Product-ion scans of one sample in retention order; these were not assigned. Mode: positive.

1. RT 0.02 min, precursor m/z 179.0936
95.0598 ... 4,
137.0815 ... 100,
179.0921 ... 37

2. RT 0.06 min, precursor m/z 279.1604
149.0224 ... 74,
149.0615 ... 29,
159.0806 ... 42,
167.0332 ... 67,
173.0954 ... 30,
177.0892 ... 40,
187.0750 ... 35,
191.1056 ... 44,
215.1049 ... 38,
219.0652 ... 43,
219.1001 ... 72,
233.0790 ... 90,
233.1156 ... 100,
243.0996 ... 54,
247.0591 ... 36,
261.0742 ... 40,
261.1098 ... 97,
279.1599 ... 93

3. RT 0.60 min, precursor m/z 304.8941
80.9473 ... 14,
82.9441 ... 14,
142.9372 ... 87,
142.9470 ... 51,
164.9198 ... 38,
186.9109 ... 16,
214.9599 ... 27,
242.9183 ... 21,
244.9051 ... 18,
244.9696 ... 41,
245.0789 ... 14,
245.1148 ... 17,
259.1307 ... 30,
264.9200 ... 18,
286.9892 ... 100,
287.0897 ... 17,
287.1245 ... 29,
287.1629 ... 15

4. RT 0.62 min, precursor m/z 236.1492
192.0569 ... 3,
216.0570 ... 2,
224.0615 ... 2,
236.1469 ... 100

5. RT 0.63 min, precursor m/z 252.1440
104.1064 ... 36,
178.0857 ... 26,
192.1009 ... 62,
220.0950 ... 20,
224.1144 ... 37,
234.1116 ... 100,
234.1459 ... 26

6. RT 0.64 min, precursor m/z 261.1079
95.0847 ... 99,
229.0957 ... 100,
243.1122 ... 91,
246.0838 ... 57,
246.1074 ... 34

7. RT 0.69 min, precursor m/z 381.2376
95.0850 ... 1,
105.0693 ... 4,
109.1008 ... 1,
119.0849 ... 2,
169.1011 ... 1,
187.1473 ... 1,
201.1625 ... 3,
211.1479 ... 1,
229.1581 ... 5,
246.1844 ... 11,
247.1880 ... 1,
349.1422 ... 1,
363.1171 ... 1,
363.1568 ... 1,
363.2291 ... 1,
381.2394 ... 100

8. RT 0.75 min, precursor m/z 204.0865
76.8926 ... 4,
84.0439 ... 22,
105.0690 ... 5,
126.0545 ... 100,
130.0859 ... 7,
131.0693 ... 5,
138.0542 ... 12,
144.0651 ... 17,
145.0494 ... 4,
145.0849 ... 5,
160.0394 ... 5,
162.0538 ... 4,
162.0753 ... 8,
168.0642 ... 7,
176.0687 ... 14,
176.1048 ... 11,
186.0755 ... 9,
186.1122 ... 6

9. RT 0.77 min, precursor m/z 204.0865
84.0439 ... 22,
98.0592 ... 4,
99.0435 ... 4,
105.0693 ... 3,
126.0544 ... 100,
138.0545 ... 14,
144.0650 ... 14,
162.0538 ... 4,
162.0752 ... 7,
162.0890 ... 3,
168.0644 ... 4,
176.0336 ... 3,
176.0699 ... 6,
176.1064 ... 5,
186.0765 ... 9,
187.1108 ... 4

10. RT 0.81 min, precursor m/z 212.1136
117.0754 ... 29,
144.0075 ... 27,
149.9850 ... 56,
152.0699 ... 100,
152.1060 ... 28,
163.0602 ... 32,
166.0493 ... 47,
166.0854 ... 57,
166.1224 ... 38,
170.0608 ... 75,
170.0809 ... 45,
180.0644 ... 32,
184.0958 ... 53,
188.9832 ... 46,
194.0448 ... 60,
194.0811 ... 93,
194.1173 ... 42,
197.0610 ... 31

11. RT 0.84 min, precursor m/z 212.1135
61.0581 ... 30,
63.8865 ... 30,
96.0436 ... 45,
110.8763 ... 33,
114.8914 ... 29,
131.9735 ... 35,
149.9838 ... 33,
152.0695 ... 100,
163.0585 ... 34,
166.0488 ... 48,
166.0845 ... 76,
170.0607 ... 61,
180.0640 ... 57,
188.9826 ... 56,
192.0565 ... 34,
194.0443 ... 37,
194.0802 ... 98,
194.1161 ... 65

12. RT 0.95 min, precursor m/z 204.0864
84.0439 ... 16,
98.0594 ... 3,
111.0440 ... 3,
116.0700 ... 3,
126.0544 ... 52,
128.0700 ... 3,
138.0542 ... 7,
144.0650 ... 11,
144.1012 ... 3,
154.0863 ... 3,
158.1173 ... 4,
162.0753 ... 6,
176.0690 ... 9,
176.1064 ... 5,
186.0754 ... 4,
187.0863 ... 11,
189.0694 ... 3,
204.0825 ... 100

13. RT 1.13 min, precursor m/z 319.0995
259.0978 ... 1,
273.1214 ... 1,
275.1043 ... 1,
275.1399 ... 1,
291.0994 ... 1,
291.1362 ... 1,
301.0827 ... 1,
301.1180 ... 2,
301.1464 ... 1,
319.1010 ... 100

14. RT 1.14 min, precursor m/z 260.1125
125.0585 ... 1,
152.0699 ... 6,
154.0854 ... 4,
160.0960 ... 7,
174.0747 ... 2,
180.0645 ... 3,
182.0803 ... 7,
186.0758 ... 3,
200.0913 ... 6,
201.0690 ... 2,
210.0755 ... 4,
212.0908 ... 4,
214.1064 ... 26,
224.0907 ... 6,
242.0803 ... 1,
242.1004 ... 5,
245.0882 ... 2,
260.1091 ... 100

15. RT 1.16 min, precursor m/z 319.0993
245.0806 ... 1,
259.1309 ... 1,
273.0858 ... 1,
273.1196 ... 1,
273.1486 ... 1,
275.1365 ... 1,
291.0963 ... 1,
291.1319 ... 1,
301.0807 ... 1,
301.1163 ... 3,
301.1462 ... 1,
319.0990 ... 100

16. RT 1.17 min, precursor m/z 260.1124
150.0560 ... 1,
152.0698 ... 6,
154.0851 ... 3,
160.0960 ... 6,
174.0753 ... 2,
180.0648 ... 2,
182.0804 ... 6,
186.0756 ... 4,
200.0909 ... 4,
201.0680 ... 3,
210.0751 ... 4,
212.0909 ... 4,
214.1063 ... 25,
224.0907 ... 7,
232.0940 ... 2,
242.1003 ... 5,
245.0868 ... 1,
260.1095 ... 100

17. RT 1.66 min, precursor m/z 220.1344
55.0327 ... 1,
142.0315 ... 1,
174.0920 ... 1,
192.0662 ... 1,
192.0999 ... 1,
202.0838 ... 1,
202.1216 ... 1,
220.1321 ... 100

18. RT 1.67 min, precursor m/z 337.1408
162.1115 ... 2,
163.1150 ... 2,
275.1033 ... 2,
275.1375 ... 2,
277.1193 ... 2,
291.1001 ... 5,
291.1300 ... 4,
293.1456 ... 2,
301.0804 ... 2,
301.1160 ... 3,
305.1122 ... 2,
305.1763 ... 3,
309.1090 ... 1,
319.0916 ... 7,
319.1271 ... 19,
319.1629 ... 2,
320.1109 ... 3,
337.1383 ... 100

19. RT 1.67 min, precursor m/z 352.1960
174.1124 ... 10,
175.1150 ... 9,
275.1027 ... 7,
289.1181 ... 13,
290.1020 ... 8,
291.1343 ... 16,
293.1137 ... 22,
307.0946 ... 10,
307.1302 ... 27,
311.1245 ... 8,
317.0768 ... 7,
317.1140 ... 22,
318.0979 ... 8,
321.1071 ... 14,
335.0883 ... 27,
335.1248 ... 100,
335.1613 ... 20,
336.1048 ... 19

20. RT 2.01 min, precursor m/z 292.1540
159.0649 ... 1,
204.1013 ... 1,
207.0871 ... 1,
218.0810 ... 1,
228.1032 ... 1,
232.0969 ... 1,
246.0733 ... 1,
246.1100 ... 2,
256.1346 ... 1,
264.0879 ... 1,
264.1188 ... 1,
274.0743 ... 1,
274.1037 ... 4,
274.1399 ... 4,
274.1680 ... 3,
275.1003 ... 1,
275.1378 ... 1,
292.1552 ... 100

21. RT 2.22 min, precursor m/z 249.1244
203.0666 ... 1,
203.1193 ... 1,
204.1026 ... 1,
205.1333 ... 1,
217.0965 ... 1,
221.0978 ... 1,
221.1300 ... 1,
231.0764 ... 1,
231.1123 ... 12,
231.1442 ... 1,
232.0957 ... 1,
249.1227 ... 100

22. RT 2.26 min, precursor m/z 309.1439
146.0807 ... 1,
223.1076 ... 2,
247.1087 ... 1,
247.1436 ... 1,
249.1240 ... 1,
263.1048 ... 3,
263.1394 ... 2,
264.1218 ... 1,
265.1184 ... 1,
265.1535 ... 1,
273.1236 ... 2,
277.1189 ... 2,
281.1146 ... 1,
291.0996 ... 7,
291.1345 ... 15,
292.0820 ... 1,
292.1187 ... 3,
309.1460 ... 100

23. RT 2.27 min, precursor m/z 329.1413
61.0102 ... 2,
75.0259 ... 2,
119.0850 ... 2,
133.1005 ... 6,
143.0696 ... 2,
151.1113 ... 2,
161.0953 ... 6,
177.1265 ... 2,
179.1058 ... 8,
195.1369 ... 2,
203.1057 ... 2,
209.0986 ... 6,
221.1162 ... 8,
225.1304 ... 2,
227.1091 ... 6,
269.1195 ... 31,
285.1506 ... 7,
329.1437 ... 100

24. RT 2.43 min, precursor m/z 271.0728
88.0748 ... 1,
197.0946 ... 1,
211.1099 ... 1,
225.0897 ... 1,
225.1243 ... 1,
227.1055 ... 1,
229.0850 ... 1,
229.1160 ... 1,
243.1020 ... 1,
253.0862 ... 1,
253.1192 ... 2,
271.0714 ... 100

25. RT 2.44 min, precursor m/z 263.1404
158.0964 ... 1,
203.0839 ... 1,
216.1017 ... 1,
217.0859 ... 1,
217.1022 ... 1,
218.1163 ... 1,
219.1132 ... 1,
219.1480 ... 1,
227.1179 ... 1,
231.1123 ... 4,
235.1101 ... 1,
235.1431 ... 1,
245.0553 ... 1,
245.0933 ... 6,
245.1280 ... 12,
246.0755 ... 1,
246.1109 ... 1,
263.1383 ... 100

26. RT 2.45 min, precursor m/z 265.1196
203.1180 ... 1,
219.1146 ... 2,
229.0968 ... 5,
237.1228 ... 3,
247.1071 ... 49,
247.1413 ... 8,
248.0905 ... 2,
265.1180 ... 100

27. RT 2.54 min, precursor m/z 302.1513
228.1219 ... 1,
240.1129 ... 1,
274.1048 ... 1,
284.1112 ... 1,
302.1510 ... 100

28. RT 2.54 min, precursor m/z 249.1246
231.1121 ... 73,
249.1230 ... 100

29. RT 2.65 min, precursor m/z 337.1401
247.1451 ... 1,
261.1249 ... 1,
275.1365 ... 1,
293.1493 ... 1,
305.1119 ... 5,
305.1460 ... 1,
319.1302 ... 5,
319.1676 ... 1,
337.1411 ... 100

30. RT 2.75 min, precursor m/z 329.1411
75.0259 ... 2,
119.0847 ... 2,
133.1006 ... 5,
143.0696 ... 2,
151.1109 ... 1,
161.0955 ... 5,
177.1259 ... 1,
179.1061 ... 7,
195.1366 ... 2,
203.1068 ... 2,
209.0986 ... 5,
221.1163 ... 6,
225.1292 ... 2,
227.1090 ... 5,
269.1198 ... 30,
285.1504 ... 6,
287.1290 ... 1,
329.1437 ... 100

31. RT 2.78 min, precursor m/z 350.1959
288.1948 ... 1,
332.1125 ... 1,
332.1570 ... 1,
332.1871 ... 1,
350.1972 ... 100

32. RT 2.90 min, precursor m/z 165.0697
119.0848 ... 1,
123.0798 ... 1,
137.0590 ... 1,
137.0956 ... 1,
141.0645 ... 1,
147.0800 ... 1,
165.0689 ... 100

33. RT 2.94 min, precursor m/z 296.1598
149.0957 ... 3,
162.1019 ... 1,
165.0906 ... 5,
191.1062 ... 4,
192.1006 ... 2,
208.1330 ... 2,
223.1318 ... 2,
238.1067 ... 5,
250.1078 ... 2,
250.1430 ... 12,
251.1445 ... 1,
254.1382 ... 2,
264.1220 ... 1,
278.1010 ... 3,
278.1362 ... 2,
279.0997 ... 1,
279.1338 ... 1,
296.1566 ... 100

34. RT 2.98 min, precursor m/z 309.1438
59.9918 ... 2,
63.0774 ... 3,
102.9199 ... 3,
115.1395 ... 3,
121.1560 ... 2,
142.9436 ... 3,
182.0473 ... 3,
182.7769 ... 4,
183.0930 ... 3,
214.9880 ... 3,
277.1178 ... 5,
291.1347 ... 6,
297.8638 ... 2,
309.1466 ... 100

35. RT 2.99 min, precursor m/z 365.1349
53.9221 ... 3,
71.0651 ... 3,
127.1490 ... 3,
141.1358 ... 3,
291.7094 ... 3,
305.1117 ... 10,
333.1436 ... 13,
333.1875 ... 7,
347.1218 ... 15,
347.1594 ... 14,
365.1318 ... 100

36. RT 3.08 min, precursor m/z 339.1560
53.0676 ... 5,
63.9742 ... 5,
88.9918 ... 5,
89.8888 ... 5,
93.0105 ... 6,
130.0140 ... 5,
146.9444 ... 5,
163.8094 ... 6,
166.0274 ... 5,
204.1379 ... 18,
264.8455 ... 6,
307.1299 ... 15,
321.1451 ... 11,
339.1573 ... 100

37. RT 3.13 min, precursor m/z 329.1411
67.9746 ... 19,
119.8916 ... 19,
134.1028 ... 18,
145.9954 ... 18,
151.9365 ... 17,
175.1744 ... 18,
181.0348 ... 21,
269.1196 ... 100,
281.9569 ... 20,
288.8078 ... 19,
296.1006 ... 20,
301.1415 ... 57,
327.0554 ... 19

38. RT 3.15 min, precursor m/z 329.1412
59.9484 ... 33,
73.0112 ... 32,
81.8764 ... 35,
116.0784 ... 33,
117.0129 ... 34,
176.1058 ... 33,
237.2421 ... 32,
269.1210 ... 100,
326.2061 ... 44

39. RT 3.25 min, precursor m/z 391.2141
168.0629 ... 8,
311.1880 ... 17,
313.1193 ... 12,
327.1313 ... 10,
329.1461 ... 9,
331.1263 ... 32,
345.1071 ... 10,
345.1421 ... 26,
347.1601 ... 13,
347.1971 ... 11,
355.1625 ... 10,
359.1247 ... 34,
359.1625 ... 17,
363.1559 ... 21,
373.0996 ... 17,
373.1404 ... 100,
373.1773 ... 55,
373.2189 ... 10

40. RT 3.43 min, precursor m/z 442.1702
59.0292 ... 37,
69.0947 ... 39,
71.9828 ... 48,
79.0108 ... 41,
91.9042 ... 40,
109.8776 ... 48,
131.0589 ... 72,
252.0356 ... 52,
378.1085 ... 46,
424.1895 ... 100

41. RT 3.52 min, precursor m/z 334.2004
316.1913 ... 1,
334.2021 ... 100

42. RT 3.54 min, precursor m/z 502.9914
55.9924 ... 16,
68.9656 ... 19,
130.9347 ... 19,
135.0807 ... 18,
153.0546 ... 23,
160.0134 ... 20,
161.0593 ... 24,
185.0943 ... 20,
234.1533 ... 20,
338.6942 ... 23,
343.1730 ... 20,
345.1293 ... 100,
375.1283 ... 30,
388.6628 ... 21,
457.1621 ... 21,
484.2120 ... 48,
485.1982 ... 54

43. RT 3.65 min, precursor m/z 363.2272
95.0855 ... 1,
105.0694 ... 2,
109.1010 ... 1,
118.0492 ... 2,
119.0848 ... 1,
169.1009 ... 1,
201.1644 ... 1,
211.1487 ... 1,
217.1590 ... 1,
229.1579 ... 3,
245.1530 ... 2,
246.1843 ... 3,
319.2004 ... 14,
345.1458 ... 1,
363.2297 ... 100

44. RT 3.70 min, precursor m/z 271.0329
108.0439 ... 11,
116.0272 ... 3,
156.0109 ... 100,
157.0145 ... 7,
271.0313 ... 10

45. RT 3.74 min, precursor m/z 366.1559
322.1386 ... 100

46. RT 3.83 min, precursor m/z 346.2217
345.2209 ... 1,
346.0749 ... 5,
346.1280 ... 6,
346.1652 ... 24,
346.2001 ... 100,
346.2363 ... 46

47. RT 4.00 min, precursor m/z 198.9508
165.0692 ... 1,
169.0643 ... 2,
170.9545 ... 3,
174.0455 ... 1,
175.0534 ... 1,
179.0483 ... 2,
187.0536 ... 7,
193.0642 ... 10,
198.9494 ... 100

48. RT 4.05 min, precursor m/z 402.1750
51.0811 ... 19,
53.9819 ... 22,
66.0282 ... 22,
89.0948 ... 24,
91.8731 ... 21,
236.1484 ... 100,
263.1346 ... 22,
270.1492 ... 21,
295.1015 ... 24,
333.2667 ... 31,
370.1322 ... 41,
384.1482 ... 37,
384.1863 ... 38

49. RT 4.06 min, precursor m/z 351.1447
152.0594 ... 22,
169.1354 ... 15,
277.1180 ... 16,
279.0501 ... 34,
287.1373 ... 21,
291.0993 ... 20,
291.1351 ... 64,
301.1188 ... 21,
319.0943 ... 17,
319.1293 ... 100,
319.1653 ... 86,
321.1929 ... 15,
323.1289 ... 22,
323.1604 ... 26,
333.1073 ... 25,
333.1450 ... 90,
333.1820 ... 50,
333.2221 ... 16

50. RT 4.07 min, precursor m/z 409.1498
104.0006 ... 5,
125.8728 ... 5,
125.8819 ... 5,
279.1011 ... 6,
303.1375 ... 9,
330.1368 ... 5,
335.1592 ... 6,
349.1421 ... 11,
349.1787 ... 9,
359.1255 ... 7,
363.1615 ... 12,
377.1359 ... 17,
377.1750 ... 22,
379.4452 ... 5,
391.1473 ... 10,
391.1913 ... 14,
406.7923 ... 5,
409.1438 ... 100

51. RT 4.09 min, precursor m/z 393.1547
108.8947 ... 23,
170.9286 ... 25,
201.1950 ... 23,
210.2572 ... 26,
218.2551 ... 23,
234.7976 ... 27,
301.1181 ... 28,
314.1239 ... 55,
319.1267 ... 27,
319.2914 ... 24,
333.1436 ... 71,
341.2513 ... 25,
347.1591 ... 69,
349.1754 ... 27,
361.1388 ... 80,
361.1764 ... 90,
375.1548 ... 97,
375.1910 ... 100

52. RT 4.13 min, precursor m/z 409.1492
64.0448 ... 4,
93.0688 ... 4,
317.1150 ... 4,
320.6877 ... 3,
331.1253 ... 4,
335.1243 ... 5,
335.1623 ... 6,
349.1446 ... 14,
349.1777 ... 6,
359.1197 ... 6,
363.1560 ... 8,
363.1938 ... 4,
373.1782 ... 4,
377.1354 ... 11,
377.1724 ... 18,
391.1479 ... 8,
391.1906 ... 15,
409.1487 ... 100

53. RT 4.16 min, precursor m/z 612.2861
51.9347 ... 39,
58.0078 ... 38,
73.9667 ... 39,
76.9670 ... 46,
106.9785 ... 39,
136.9306 ... 44,
168.9531 ... 47,
277.1018 ... 43,
302.7980 ... 48,
458.8047 ... 44,
524.2620 ... 50,
566.0008 ... 55,
567.7823 ... 46,
594.2463 ... 100

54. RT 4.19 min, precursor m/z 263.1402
152.0707 ... 1,
231.1484 ... 5,
235.1109 ... 1,
245.1279 ... 1,
263.1388 ... 100

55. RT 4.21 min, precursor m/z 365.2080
254.1027 ... 1,
259.1059 ... 1,
277.1171 ... 1,
301.1187 ... 1,
304.1178 ... 1,
305.1119 ... 1,
319.1303 ... 1,
333.1463 ... 1,
337.1399 ... 2,
347.1210 ... 1,
347.1595 ... 1,
347.1969 ... 1,
365.2073 ... 100

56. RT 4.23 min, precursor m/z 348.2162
304.1922 ... 1,
316.1903 ... 4,
348.2188 ... 100

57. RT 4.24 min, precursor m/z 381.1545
289.1192 ... 24,
299.1307 ... 19,
301.0726 ... 32,
303.1346 ... 30,
307.1302 ... 36,
307.1684 ... 23,
316.1185 ... 19,
321.1108 ... 19,
321.1474 ... 52,
331.1295 ... 20,
335.1628 ... 28,
348.1790 ... 25,
349.0994 ... 21,
349.1423 ... 100,
349.1787 ... 45,
353.1451 ... 22,
363.1567 ... 91,
363.1983 ... 38

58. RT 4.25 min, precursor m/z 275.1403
228.0885 ... 8,
229.0970 ... 11,
242.1043 ... 9,
257.0939 ... 3,
257.1278 ... 82,
275.1399 ... 100

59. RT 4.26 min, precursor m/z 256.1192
136.0299 ... 9,
150.0447 ... 9,
160.0303 ... 15,
184.0300 ... 20,
188.0244 ... 14,
192.0653 ... 14,
196.0978 ... 13,
198.0454 ... 8,
208.0299 ... 37,
212.0247 ... 28,
220.0291 ... 17,
224.0908 ... 100,
226.0403 ... 31,
228.1002 ... 15,
236.0249 ... 31,
238.1225 ... 8,
238.1423 ... 14,
240.0191 ... 18

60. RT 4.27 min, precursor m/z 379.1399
63.0481 ... 3,
68.9704 ... 3,
78.0195 ... 3,
83.9781 ... 3,
111.9909 ... 3,
146.1792 ... 3,
182.8560 ... 3,
200.0504 ... 3,
291.1349 ... 3,
319.1268 ... 5,
333.1815 ... 3,
346.3620 ... 3,
347.1230 ... 5,
347.1598 ... 16,
361.1353 ... 6,
361.1776 ... 4,
361.2106 ... 5,
379.1391 ... 100

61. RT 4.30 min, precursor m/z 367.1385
245.1140 ... 7,
281.1997 ... 21,
285.1119 ... 7,
293.1128 ... 8,
293.1482 ... 12,
303.0935 ... 7,
303.1263 ... 9,
307.1259 ... 24,
307.1630 ... 9,
317.1103 ... 8,
321.1401 ... 10,
335.1230 ... 50,
335.1592 ... 27,
339.1281 ... 8,
339.1583 ... 9,
349.1360 ... 28,
349.1782 ... 21,
367.1372 ... 100

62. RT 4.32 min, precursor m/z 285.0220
108.0439 ... 12,
130.0168 ... 4,
143.0809 ... 5,
156.0108 ... 100,
224.1642 ... 36,
225.0896 ... 4,
225.1266 ... 4,
239.1049 ... 5,
239.1411 ... 3,
257.1153 ... 4,
267.2064 ... 6

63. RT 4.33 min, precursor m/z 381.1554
151.0460 ... 17,
189.0892 ... 18,
233.0794 ... 29,
249.2876 ... 17,
257.1162 ... 19,
283.1674 ... 28,
289.1147 ... 18,
307.1280 ... 20,
309.1429 ... 20,
321.1426 ... 42,
331.1195 ... 27,
345.1318 ... 32,
349.1040 ... 25,
349.1380 ... 100,
349.1716 ... 21,
363.1577 ... 79,
363.1911 ... 30,
363.2296 ... 22

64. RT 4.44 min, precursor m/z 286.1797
258.0515 ... 11,
286.1789 ... 100

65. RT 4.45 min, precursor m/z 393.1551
93.9924 ... 13,
173.0369 ... 12,
231.1295 ... 14,
277.0067 ... 12,
331.1217 ... 15,
333.1469 ... 66,
360.2172 ... 13,
361.1416 ... 100,
361.1781 ... 39,
375.1575 ... 47,
375.1945 ... 43,
375.2353 ... 19,
384.0004 ... 24

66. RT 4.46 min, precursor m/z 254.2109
84.0801 ... 1,
158.0145 ... 1,
172.0297 ... 1,
182.0143 ... 2,
254.2104 ... 100

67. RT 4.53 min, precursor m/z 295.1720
125.0952 ... 1,
137.0417 ... 1,
143.0518 ... 2,
143.0846 ... 1,
161.0961 ... 1,
169.0683 ... 1,
295.1714 ... 100

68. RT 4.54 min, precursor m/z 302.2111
229.1815 ... 1,
234.0085 ... 1,
282.0083 ... 1,
290.0142 ... 2,
302.2104 ... 100

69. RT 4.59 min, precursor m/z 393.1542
82.9061 ... 21,
125.0654 ... 21,
141.0559 ... 21,
164.1414 ... 21,
242.8435 ... 32,
279.1328 ... 31,
301.1187 ... 34,
318.8130 ... 21,
333.1094 ... 31,
333.1437 ... 100,
343.1303 ... 22,
347.1626 ... 35,
354.8877 ... 22,
361.1400 ... 99,
361.1773 ... 74,
361.2126 ... 26,
375.1521 ... 63,
375.1919 ... 84

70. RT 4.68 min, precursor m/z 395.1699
136.9121 ... 4,
149.0957 ... 3,
199.1358 ... 14,
308.1799 ... 3,
321.1471 ... 7,
322.7015 ... 4,
335.1254 ... 9,
335.1606 ... 7,
349.1420 ... 7,
363.1176 ... 3,
363.1553 ... 11,
363.1939 ... 8,
363.2283 ... 4,
373.2265 ... 3,
377.1728 ... 10,
377.2472 ... 6,
384.0020 ... 10,
395.1707 ... 100

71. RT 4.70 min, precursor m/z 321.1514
129.0362 ... 3,
157.1013 ... 1,
171.1164 ... 1,
175.1111 ... 1,
247.1078 ... 1,
261.1252 ... 1,
279.1347 ... 1,
285.1525 ... 1,
289.1181 ... 1,
303.1359 ... 1,
321.1513 ... 100

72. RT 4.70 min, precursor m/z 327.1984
95.0845 ... 17,
111.0253 ... 19,
123.1159 ... 22,
141.0364 ... 68,
171.0468 ... 40,
173.0626 ... 48,
201.1624 ... 28,
209.0979 ... 25,
215.1791 ... 30,
235.1498 ... 39,
239.1087 ... 22,
241.1245 ... 51,
249.1664 ... 48,
267.1765 ... 17,
277.1616 ... 65,
295.1718 ... 28,
309.1873 ... 100,
310.2132 ... 21

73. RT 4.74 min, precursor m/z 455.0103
68.0579 ... 52,
116.9184 ... 54,
185.0415 ... 100,
380.1621 ... 61,
380.2090 ... 96,
421.4084 ... 61

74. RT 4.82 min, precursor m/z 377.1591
81.8760 ... 36,
141.0896 ... 43,
142.8770 ... 42,
150.0073 ... 51,
165.0912 ... 62,
168.9196 ... 38,
219.1123 ... 100,
254.0276 ... 55,
265.9213 ... 41,
279.8199 ... 58,
281.8727 ... 35,
292.1356 ... 53,
308.7825 ... 41,
317.1459 ... 60,
345.1434 ... 91,
345.1810 ... 43,
359.1149 ... 58,
359.2313 ... 84

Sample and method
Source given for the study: environmental samples
Mass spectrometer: LTQ Orbitrap Elite
Sample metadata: setting: coastal pier, diel sampling; material: seawater dissolved organic matter; method: positive mode DDA LC-MS/MS, LTQ Orbitrap Elite; extract: PPL solid-phase extraction
Study: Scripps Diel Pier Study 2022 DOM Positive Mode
